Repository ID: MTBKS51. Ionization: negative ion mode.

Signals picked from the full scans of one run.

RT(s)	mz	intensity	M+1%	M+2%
978	591.410	1.1e1	-	-
978	711.531	8.1e0	-	-
978	471.323	7.1e0	-	-
978	714.176	1.6e1	-	-
978	308.751	1.4e1	-	-
979	195.813	2.1e1	-	-
979	162.841	1.9e1	-	-
979	132.924	1.0e1	-	-
979	123.904	1.0e1	-	-
979	741.435	3.6e1	-	-
979	184.868	2.8e1	-	-
980	697.506	1.3e1	-	-
980	114.941	1.0e1	-	-
981	636.259	3.7e1	-	-
981	125.928	3.5e1	-	-
981	670.249	2.0e1	-	-
981	903.667	1.4e1	-	-
981	482.326	1.0e1	-	-
981	515.307	7.1e0	-	-
981	141.866	5.1e0	-	-
981	169.877	9.1e0	-	-
981	173.874	6.1e0	-	-
982	167.873	5.1e0	-	-
982	691.535	1.2e1	-	-
982	575.429	9.1e0	-	-
983	585.360	1.1e1	-	-
983	274.799	7.1e0	-	-
984	925.220	2.9e1	-	-
984	842.463	2.1e1	-	-
984	162.838	2.0e1	-	-
984	902.675	1.9e1	-	-
984	118.926	1.2e1	-	-
984	775.392	8.1e0	-	-
984	805.612	3.7e1	-	-
984	481.331	2.7e1	-	-
984	667.517	1.9e1	-	-
985	195.811	2.1e1	-	-
985	801.433	1.9e1	-	-
985	888.477	6.1e0	-	-
985	1012.497	5.1e0	-	-
985	713.188	2.5e1	-	-
985	467.324	2.0e1	-	-
986	960.613	1.1e1	-	-
986	263.166	2.4e1	-	-
986	102.939	1.7e1	-	-
988	234.817	3.1e1	-	-
988	481.339	2.2e1	-	-
988	808.626	8.1e0	-	-
988	164.840	8.1e0	-	-
988	467.317	1.8e1	-	-
988	218.819	1.6e1	-	-
988	808.363	5.0e0	-	-
989	925.244	2.6e1	-	-
989	614.472	1.5e1	-	-
989	102.951	8.6e0	-	-
989	692.552	8.1e0	-	-
989	221.843	6.1e0	-	-
990	184.863	2.8e1	-	-
990	265.151	8.1e0	-	-
990	118.924	1.1e1	-	-
990	1002.252	9.1e0	-	-
990	482.349	5.1e0	-	-
991	485.283	3.0e1	-	-
991	763.592	1.6e1	-	-
991	136.860	4.1e0	-	-
992	195.814	2.9e1	-	-
992	197.810	2.5e1	-	-
992	479.370	1.5e1	-	-
992	232.826	6.1e0	-	-
992	197.806	3.5e1	-	-
992	467.333	2.4e1	-	-
992	160.843	2.1e1	-	-
992	120.998	2.0e1	-	-
992	692.538	1.3e1	-	-
992	667.524	8.6e0	-	-
993	201.856	2.8e1	-	-
993	135.898	1.6e1	-	-
993	711.504	3.0e1	-	-
993	132.867	1.2e1	-	-
993	915.661	1.1e1	-	-
993	611.407	1.1e1	-	-
994	715.203	1.3e1	-	-
994	153.873	1.0e1	-	-
994	761.599	5.1e0	-	-
994	102.932	1.0e1	-	-
994	884.473	6.1e0	-	-
995	485.274	2.8e1	-	-
995	901.657	3.3e1	-	-
995	182.988	1.5e1	-	-
995	368.981	6.1e0	-	-
996	712.496	2.3e1	-	-
996	541.429	6.1e0	-	-
996	325.189	2.3e1	-	-
996	135.893	1.2e1	-	-
996	118.925	1.1e1	-	-
996	125.899	7.3e0	-	-
997	637.151	1.1e1	-	-
997	888.712	6.4e0	-	-
998	759.616	2.4e1	-	-
998	407.267	1.2e1	-	-
998	123.897	7.1e0	-	-
998	263.167	2.4e1	-	-
998	114.937	1.6e1	-	-
998	513.279	4.6e0	-	-
999	293.182	2.2e1	-	-
999	684.516	2.8e1	-	-
999	691.529	2.1e1	-	-
999	789.211	1.2e1	-	-
1000	218.822	2.8e1	-	-
1000	235.827	1.2e1	-	-
1000	693.528	8.3e0	-	-
1000	137.895	7.1e0	-	-
1000	523.358	2.2e1	-	-
1001	807.618	2.6e1	-	-
1001	184.865	2.2e1	-	-
1001	202.858	1.5e1	-	-
1001	457.288	1.1e1	-	-
1001	915.677	9.1e0	-	-
1001	585.449	6.1e0	-	-
1002	926.241	2.2e1	-	-
1002	697.490	1.7e1	-	-
1002	102.937	1.7e1	-	-
1002	125.932	1.7e1	-	-
1002	234.821	3.6e1	-	-
1002	641.443	2.0e1	-	-
1002	655.500	9.2e0	-	-
1002	132.908	9.1e0	-	-
1002	183.855	8.5e0	-	-
1003	263.163	2.4e1	-	-
1003	265.152	9.1e0	-	-
1003	222.848	8.1e0	-	-
1004	167.871	5.1e0	-	-
1004	406.274	2.7e1	-	-
1004	691.538	2.2e1	-	-
1004	714.488	1.4e1	-	-
1004	645.541	1.1e1	-	-
1005	760.600	1.7e1	-	-
1005	423.324	3.1e1	-	-
1005	465.339	3.1e1	-	-
1005	765.419	1.0e1	-	-
1006	495.315	2.5e1	-	-
1006	597.377	7.1e0	-	-
1006	695.533	2.2e1	-	-
1006	685.484	1.2e1	-	-
1007	759.615	2.7e1	-	-
1007	655.465	1.5e1	-	-
1008	713.486	1.9e1	-	-
1008	521.390	6.1e0	-	-
1009	293.177	2.2e1	-	-
1009	685.512	1.8e1	-	-
1009	585.372	1.3e1	-	-
1009	457.322	1.0e1	-	-
1009	920.652	6.1e0	-	-
1009	202.854	1.0e1	-	-
1010	926.232	1.3e1	-	-
1010	202.861	8.7e0	-	-
1010	220.826	1.3e1	-	-
1010	132.922	8.4e0	-	-
1010	238.837	6.1e0	-	-
1010	638.148	6.1e0	-	-
1011	132.992	7.5e0	-	-
1011	139.949	5.1e0	-	-
1011	485.286	2.9e1	-	-
1011	699.510	1.8e1	-	-
1011	727.508	1.6e1	-	-
1011	118.902	1.6e1	-	-
1011	233.160	8.1e0	-	-
1011	132.863	7.1e0	-	-
1012	184.863	2.1e1	-	-
1012	197.804	1.2e1	-	-
1012	654.490	7.1e0	-	-
1012	263.162	3.0e1	-	-
1012	759.613	2.3e1	-	-
1012	695.536	1.6e1	-	-
1013	144.925	3.8e1	-	-
1013	925.229	3.6e1	-	-
1013	815.658	7.1e0	-	-
1013	710.545	6.1e0	-	-
1013	681.512	1.7e1	-	-
1013	125.924	1.4e1	-	-
1013	162.838	1.3e1	-	-
1014	407.272	1.8e1	-	-
1014	692.513	1.7e1	-	-
1014	645.517	1.6e1	-	-
1014	569.400	1.0e1	-	-
1014	132.874	4.1e0	-	-
1014	763.563	1.6e1	-	-
1014	466.347	1.5e1	-	-
1014	102.934	1.2e1	-	-
1015	218.825	3.2e1	-	-
1015	222.845	1.4e1	-	-
1015	162.843	1.1e1	-	-
1015	126.932	5.1e0	-	-
1016	759.626	2.5e1	-	-
1016	184.868	1.7e1	-	-
1016	293.186	1.6e1	-	-
1016	713.179	3.0e1	-	-
1016	197.856	1.3e1	-	-
1016	799.574	1.2e1	-	-
1017	201.858	2.5e1	-	-
1017	263.166	2.4e1	-	-
1017	691.533	2.2e1	-	-
1017	505.340	1.0e1	-	-
1017	466.335	1.3e1	-	-
1017	293.180	1.3e1	-	-
1018	145.918	6.1e0	-	-
1018	253.095	8.1e0	-	-
1019	171.101	2.6e1	-	-
1019	481.337	2.3e1	-	-
1019	182.989	1.3e1	-	-
1019	573.288	3.7e1	-	-
1019	749.384	2.8e1	-	-
1019	757.413	2.5e1	-	-
1019	143.073	1.7e1	-	-
1019	758.407	1.7e1	-	-
1019	160.919	8.2e0	-	-
1020	777.388	3.5e1	-	-
1020	675.360	3.3e1	-	-
1020	739.352	2.1e1	-	-
1020	641.397	1.7e1	-	-
1021	677.362	1.4e1	-	-
1021	691.523	2.3e1	-	-
1021	201.861	2.3e1	-	-
1021	569.436	1.4e1	-	-
1021	123.905	8.1e0	-	-
1021	368.967	8.1e0	-	-
1022	541.413	2.1e1	-	-
1022	132.870	1.7e1	-	-
1022	277.137	7.6e0	-	-
1022	829.452	1.9e1	-	-
1022	162.837	1.9e1	-	-
1023	714.186	1.8e1	-	-
1023	198.864	1.5e1	-	-
1023	1081.492	7.5e0	-	-
1023	184.865	2.4e1	-	-
1023	182.991	1.2e1	-	-
1024	325.184	2.5e1	-	-
1024	145.928	1.3e1	-	-
1024	692.536	1.2e1	-	-
1024	236.820	2.5e1	-	-
1024	714.198	1.2e1	-	-
1024	1039.522	8.1e0	-	-
1025	1119.810	4.1e0	-	-
1025	1049.568	1.9e1	-	-
1025	974.514	1.2e1	-	-
1026	407.262	1.7e1	-	-
1026	915.651	7.3e0	-	-
1026	201.855	3.7e1	-	-
1026	829.470	2.5e1	-	-
1026	453.330	1.0e1	-	-
1027	437.347	3.8e1	-	-
1027	573.191	1.0e1	-	-
1027	741.497	7.1e0	-	-
1027	1120.846	6.3e0	-	-
1027	763.595	1.3e1	-	-
1027	145.925	1.3e1	-	-
1028	485.284	3.4e1	-	-
1028	959.627	9.7e0	-	-
1028	695.543	1.6e1	-	-
1028	597.438	7.7e0	-	-
1029	137.892	1.6e1	-	-
1029	125.928	1.6e1	-	-
1029	197.807	1.4e1	-	-
1029	763.359	1.3e1	-	-
1029	120.899	1.2e1	-	-
1029	539.302	6.1e0	-	-
1029	653.490	2.5e1	-	-
1029	132.899	2.1e1	-	-
1029	843.458	1.4e1	-	-
1029	693.518	9.1e0	-	-
1030	875.468	2.8e1	-	-
1030	497.342	1.5e1	-	-
1030	132.871	9.8e0	-	-
1030	467.335	3.6e1	-	-
1030	236.818	3.1e1	-	-
1030	700.514	2.2e1	-	-
1030	197.855	2.1e1	-	-
1031	293.181	1.8e1	-	-
1031	195.814	1.2e1	-	-
1032	807.630	3.8e1	-	-
1032	184.862	2.5e1	-	-
1032	525.395	5.1e0	-	-
1032	527.438	3.6e1	-	-
1032	713.190	3.1e1	-	-
1032	901.678	1.7e1	-	-
1032	749.479	7.5e0	-	-
1033	798.555	1.5e1	-	-
1033	654.489	1.0e1	-	-
1033	691.536	3.6e1	-	-
1033	573.178	1.3e1	-	-
1033	824.578	1.3e1	-	-
1033	682.540	9.1e0	-	-
1033	569.428	9.1e0	-	-
1033	849.652	4.1e0	-	-
1034	807.617	3.4e1	-	-
1034	114.932	1.1e1	-	-
1034	178.847	1.0e1	-	-
1034	718.948	8.1e0	-	-
1034	917.629	8.1e0	-	-
1034	963.641	6.1e0	-	-
1034	699.492	3.5e1	-	-
1034	683.496	2.9e1	-	-
1034	368.983	8.2e0	-	-
1035	528.448	1.3e1	-	-
1035	915.690	1.2e1	-	-
1035	114.940	9.3e0	-	-
1035	182.988	1.4e1	-	-
1035	137.897	1.3e1	-	-
1035	711.502	1.3e1	-	-
1036	466.343	3.7e1	-	-
1036	697.492	3.3e1	-	-
1036	691.523	3.0e1	-	-
1036	339.196	2.1e1	-	-
1036	769.446	1.2e1	-	-
1036	132.866	1.1e1	-	-
1036	1049.581	8.1e0	-	-
1036	572.434	2.6e1	23	-
1037	763.588	1.5e1	-	-
1037	202.859	1.1e1	-	-
1037	735.151	6.1e0	-	-
1038	700.516	2.0e1	-	-
1038	235.818	1.4e1	-	-
1038	935.585	8.7e0	-	-
1038	132.991	6.4e0	-	-
1039	236.819	2.3e1	-	-
1039	184.860	1.5e1	-	-
1039	701.496	1.3e1	-	-
1039	565.443	8.1e0	-	-
1040	759.623	3.2e1	-	-
1040	118.927	1.2e1	-	-
1040	114.936	1.0e1	-	-
1040	865.440	7.1e0	-	-
1041	925.236	2.9e1	-	-
1041	132.905	1.9e1	-	-
1042	195.808	1.2e1	-	-
1042	823.592	1.0e1	-	-
1042	293.197	1.0e1	-	-
1042	925.218	3.4e1	-	-
1042	195.813	1.7e1	-	-
1042	789.207	1.2e1	-	-
1042	808.611	1.0e1	-	-
1042	256.100	7.1e0	-	-
1043	807.630	3.3e1	-	-
1043	682.542	2.5e1	-	-
1043	132.899	1.8e1	-	-
1043	198.868	1.3e1	-	-
1044	201.859	3.5e1	-	-
1044	760.614	1.8e1	-	-
1044	150.886	1.6e1	-	-
1044	162.844	1.1e1	-	-
1044	911.512	7.1e0	-	-
1044	325.189	2.3e1	-	-
1044	1352.030	7.1e0	-	-
1044	119.898	5.8e0	-	-
1045	641.484	2.5e1	-	-
1045	961.624	2.3e1	-	-
1045	125.928	1.4e1	-	-
1045	765.612	1.2e1	-	-
1045	145.930	9.1e0	-	-
1045	220.829	1.8e1	-	-
1045	917.673	1.2e1	-	-
1046	466.345	2.4e1	-	-
1046	573.416	1.3e1	-	-
1046	747.495	1.1e1	-	-
1046	963.591	8.4e0	-	-
1046	926.230	1.8e1	-	-
1046	919.660	1.2e1	-	-
1046	178.840	1.1e1	-	-
1046	779.611	6.1e0	-	-
1047	263.166	3.2e1	-	-
1047	701.498	1.6e1	-	-
1047	962.614	1.4e1	-	-
1047	132.870	1.3e1	-	-
1047	264.162	9.4e0	-	-
1047	118.901	3.3e1	-	-
1047	572.430	2.7e1	-	-
1047	407.261	1.7e1	-	-
1047	668.520	1.4e1	-	-
1047	150.892	1.3e1	-	-
1047	145.930	9.1e0	-	-
1047	639.498	8.1e0	-	-
1048	669.495	3.0e1	-	-
1048	691.543	2.5e1	-	-
1048	926.214	2.0e1	-	-
1048	235.828	1.6e1	-	-
1048	915.641	2.3e1	-	-
1048	132.901	2.1e1	-	-
1048	886.668	1.5e1	-	-
1048	114.937	1.3e1	-	-
1048	249.149	1.1e1	-	-
1049	727.514	1.5e1	-	-
1049	745.415	1.5e1	-	-
1049	753.405	1.1e1	-	-
1049	120.902	9.1e0	-	-
1049	961.598	2.2e1	-	-
1049	738.614	4.3e0	-	-
1050	715.432	1.6e1	-	-
1050	805.406	1.2e1	-	-
1050	468.317	9.5e0	-	-
1050	114.932	1.5e1	-	-
